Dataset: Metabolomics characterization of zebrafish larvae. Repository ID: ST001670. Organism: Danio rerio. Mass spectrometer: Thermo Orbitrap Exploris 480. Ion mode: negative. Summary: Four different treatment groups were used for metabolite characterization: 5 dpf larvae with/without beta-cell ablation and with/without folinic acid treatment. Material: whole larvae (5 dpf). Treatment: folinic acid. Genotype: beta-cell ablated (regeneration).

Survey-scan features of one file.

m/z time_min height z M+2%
227.830 2.03 2.6e5 - -
426.196 2.03 1.9e5 - -
188.986 2.03 1.6e5 - -
375.563 2.03 1.4e5 - -
224.836 2.03 1.3e5 - -
402.188 2.03 1.2e5 - -
247.028 2.03 1.1e5 - -
253.181 2.03 8.3e4 - -
269.049 2.03 6.7e4 - -
328.123 2.03 5.9e4 - -
185.118 2.03 5.6e4 - -
376.566 2.04 5.1e5 - -
325.166 2.04 2.5e5 - -
376.065 2.04 2.1e5 - -
297.138 2.04 1.2e5 - -
137.986 2.04 5.6e4 - -
288.128 2.06 3.6e5 1 -
230.013 2.06 2.3e5 - -
314.939 2.07 1.9e5 - -
590.388 2.07 6.0e4 - -
378.232 2.08 6.6e5 1 -
120.032 2.08 3.0e5 - -
271.101 2.08 2.2e5 - -
416.175 2.08 1.9e5 - -
312.091 2.08 1.8e5 - -
126.031 2.08 1.6e5 - -
230.578 2.08 1.1e5 - -
181.992 2.08 9.4e4 - -
498.006 2.08 9.0e4 - -
378.068 2.08 8.4e4 - -
172.958 2.08 7.4e4 - -
216.011 2.08 6.7e4 - -
244.037 2.08 6.5e4 - -
410.164 2.08 6.1e4 - -
147.019 2.08 5.8e4 - -
299.116 2.08 5.7e4 - -
346.169 2.09 5.7e5 1 -
302.107 2.09 5.6e5 1 -
126.965 2.09 5.1e5 - -
272.096 2.09 4.7e5 1 -
372.185 2.09 4.4e5 1 -
273.186 2.09 4.2e5 - -
374.201 2.09 2.7e5 - -
349.939 2.09 1.4e5 - -
298.112 2.09 1.2e5 - -
284.096 2.09 1.0e5 - -
517.308 2.09 9.2e4 - -
135.042 2.09 7.9e4 - -
185.022 2.09 6.4e4 - -
162.023 2.09 6.3e4 - -
797.560 2.09 5.8e4 - -
364.216 2.10 6.4e5 1 -
343.158 2.10 5.9e5 - -
195.139 2.10 3.2e5 - -
362.090 2.10 3.1e5 - -
343.086 2.10 2.8e5 - -
255.033 2.10 2.5e5 - -
326.122 2.10 2.1e5 - -
468.242 2.10 2.0e5 1 -
446.258 2.10 1.4e5 - -
361.588 2.10 1.4e5 - -
518.243 2.10 1.0e5 - -
464.105 2.10 8.5e4 - -
466.227 2.10 8.0e4 - -
374.037 2.10 7.7e4 - -
373.145 2.10 7.4e4 - -
346.911 2.10 7.3e4 - -
311.150 2.10 6.4e4 - -
162.982 2.10 6.0e4 - -
227.129 2.10 5.9e4 - -
231.549 2.11 4.6e5 2 -
233.155 2.11 4.3e5 1 -
449.150 2.11 3.5e5 1 -
442.227 2.11 3.4e5 1 -
370.169 2.11 3.0e5 1 -
362.201 2.11 2.9e5 - -
527.268 2.11 2.7e5 1 -
341.160 2.11 2.3e5 - -
236.078 2.11 2.2e5 - -
346.133 2.11 1.9e5 - -
351.204 2.11 1.6e5 - -
362.106 2.11 1.5e5 - -
360.185 2.11 1.5e5 - -
423.221 2.11 1.4e5 - -
332.154 2.11 1.3e5 - -
241.087 2.11 1.2e5 - -
141.017 2.11 1.0e5 - -
236.060 2.11 9.8e4 - -
283.155 2.11 8.2e4 - -
430.190 2.11 8.2e4 - -
395.220 2.11 7.4e4 - -
283.244 2.11 5.7e4 - -
161.022 2.11 5.7e4 - -
368.154 2.11 5.6e4 - -
137.024 2.13 5.1e5 - -
224.541 2.13 2.1e5 - -
256.029 2.13 1.7e5 - -
260.096 2.13 1.2e5 - -
367.216 2.13 9.9e4 - -
270.081 2.13 8.5e4 - -
159.066 2.14 1.3e5 - -
275.202 2.14 1.1e5 - -
275.165 2.15 5.3e5 1 -
277.217 2.15 4.2e5 1 16
296.096 2.15 2.3e5 - -
223.570 2.15 1.9e5 - -
239.108 2.15 1.5e5 - -
247.170 2.15 1.1e5 - -
349.109 2.15 8.2e4 - -
115.076 2.15 6.9e4 - -
290.107 2.15 6.5e4 - -
473.312 2.15 6.4e4 - -
188.111 2.15 5.5e4 - -
265.181 2.16 2.8e5 - -
368.130 2.16 1.8e5 - -
223.134 2.16 1.8e5 - -
459.296 2.16 1.7e5 1 -
311.259 2.16 1.4e5 - -
239.202 2.16 1.4e5 - -
420.242 2.16 1.4e5 - -
271.155 2.16 1.2e5 - -
315.233 2.16 1.0e5 - -
228.993 2.16 9.8e4 - -
251.202 2.16 8.0e4 - -
243.197 2.16 6.9e4 - -
414.196 2.16 6.9e4 - -
525.253 2.16 6.9e4 - -
256.977 2.16 5.7e4 - -
384.149 2.17 6.5e5 1 -
303.233 2.17 3.7e5 1 -
283.228 2.17 2.2e5 - -
225.186 2.17 2.0e5 - -
345.022 2.17 1.7e5 - -
293.212 2.17 1.6e5 - -
173.007 2.17 1.2e5 - -
160.935 2.17 8.7e4 - -
157.087 2.17 6.4e4 - -
295.228 2.18 6.1e5 1 -
271.933 2.18 3.6e5 - -
591.390 2.18 3.5e5 1 -
329.143 2.18 2.8e5 - -
207.103 2.18 2.6e5 - -
357.149 2.18 2.5e5 1 -
79.958 2.18 1.5e5 - -
193.160 2.18 1.4e5 - -
300.012 2.18 1.4e5 - -
322.239 2.18 1.2e5 - -
367.004 2.18 1.2e5 - -
251.093 2.18 1.0e5 - -
545.316 2.18 9.9e4 - -
286.112 2.18 7.2e4 - -
163.113 2.18 6.8e4 - -
564.188 2.18 5.9e4 - -
587.359 2.20 2.7e5 1 -
270.208 2.20 2.4e5 - -
254.221 2.20 2.3e5 - -
389.091 2.20 1.6e5 - -
193.124 2.20 1.5e5 - -
246.008 2.20 1.3e5 - -
442.190 2.20 9.7e4 - -
778.421 2.20 8.8e4 - -
325.238 2.20 8.8e4 - -
438.196 2.20 8.1e4 - -
358.169 2.20 7.9e4 - -
339.290 2.20 6.2e4 - -
296.223 2.20 6.1e4 - -
325.202 2.21 6.5e5 1 -
299.202 2.21 6.5e5 1 -
322.169 2.21 6.1e5 1 -
241.217 2.21 5.8e5 1 -
313.181 2.21 4.7e5 1 -
220.147 2.21 4.3e5 - -
577.374 2.21 4.1e5 1 -
431.265 2.21 3.9e5 1 -
104.025 2.21 3.7e5 - -
445.281 2.21 3.1e5 1 -
246.081 2.21 2.7e5 - -
207.139 2.21 2.7e5 - -
228.205 2.21 2.7e5 - -
213.186 2.21 2.4e5 - -
267.233 2.21 2.3e5 - -
294.081 2.21 2.1e5 - -
249.186 2.21 1.9e5 - -
351.220 2.21 1.7e5 - -
267.197 2.21 1.6e5 - -
281.212 2.21 1.6e5 - -
767.486 2.21 1.5e5 1 -
348.149 2.21 1.5e5 - -
365.270 2.21 1.4e5 - -
257.176 2.21 1.4e5 - -
389.068 2.21 1.4e5 - -
180.034 2.21 1.3e5 - -
309.207 2.21 1.2e5 - -
793.502 2.21 1.2e5 1 -
393.101 2.21 1.2e5 - -
307.954 2.21 1.1e5 - -
403.066 2.21 1.1e5 - -
154.471 2.21 1.1e5 - -
406.227 2.21 9.0e4 - -
383.280 2.21 8.9e4 - -
